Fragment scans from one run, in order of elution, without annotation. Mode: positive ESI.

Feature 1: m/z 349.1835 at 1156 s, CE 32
strong (>30%): 349.1830
medium (5-30%): 200.8795 216.8730 218.8911 272.9824 302.9474 320.9599
weak (<5%): 80.9478 139.0157 284.9347

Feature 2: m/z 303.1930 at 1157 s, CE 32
strong (>30%): 200.8786 216.8746 218.8897 244.8902 256.8957 257.8423 274.8531 274.9106 275.8478 303.1902

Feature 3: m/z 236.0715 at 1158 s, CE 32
strong (>30%): 107.9617 108.9594 125.9718 174.0063 176.0228
medium (5-30%): 51.9404 106.9643 130.9441 175.9980 208.0474

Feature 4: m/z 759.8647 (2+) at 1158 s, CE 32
strong (>30%): 184.0735
medium (5-30%): 598.8907
weak (<5%): 124.9999 439.9147 599.8917

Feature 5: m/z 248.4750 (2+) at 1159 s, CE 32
strong (>30%): 146.9742 159.0650 188.0217 220.4441 227.4515 227.9514 236.4573
medium (5-30%): 147.9909 189.0063 289.9165

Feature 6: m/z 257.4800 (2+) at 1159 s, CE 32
strong (>30%): 125.0264 180.9614 194.9778 196.9564 202.8851 210.9721 217.8811 218.8809
medium (5-30%): 224.9884 227.4530

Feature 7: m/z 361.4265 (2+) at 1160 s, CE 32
strong (>30%): 80.9481 90.9767 186.9836 312.9747 328.4015 332.9037 342.9910 346.9252 349.4081
medium (5-30%): 206.8679

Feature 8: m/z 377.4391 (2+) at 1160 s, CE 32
strong (>30%): 340.4007 349.4088 349.9087
medium (5-30%): 296.9515 328.4002 340.9055 356.4171 356.9142 358.4152 358.9132

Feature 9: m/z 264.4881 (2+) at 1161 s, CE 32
strong (>30%): 227.4515 227.9523 234.4593 236.4572
medium (5-30%): 146.9747 220.4440 229.4489 234.9594 236.9575 243.4648

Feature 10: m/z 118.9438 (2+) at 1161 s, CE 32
strong (>30%): 56.9426 86.9529 88.9684 101.1159 102.9478 104.9482 104.9637 106.9639
medium (5-30%): 72.9373 88.9533

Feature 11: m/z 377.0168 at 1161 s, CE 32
strong (>30%): 296.9536 340.4016 349.4083
medium (5-30%): 202.8736 278.9432 321.3767 328.3978 348.4098 348.9145 358.4132

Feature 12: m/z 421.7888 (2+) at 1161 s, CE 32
strong (>30%): 184.0737 412.7847
medium (5-30%): 86.0966 259.0028 262.2531 337.1831 412.2830 413.2856 421.7936 506.3588

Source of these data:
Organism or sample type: Homo sapiens
MS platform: Thermo Q Exactive HF-X Orbitrap
Material: seminal plasma
Clinical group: normal semen quality
Birth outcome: Not-live birth
Sample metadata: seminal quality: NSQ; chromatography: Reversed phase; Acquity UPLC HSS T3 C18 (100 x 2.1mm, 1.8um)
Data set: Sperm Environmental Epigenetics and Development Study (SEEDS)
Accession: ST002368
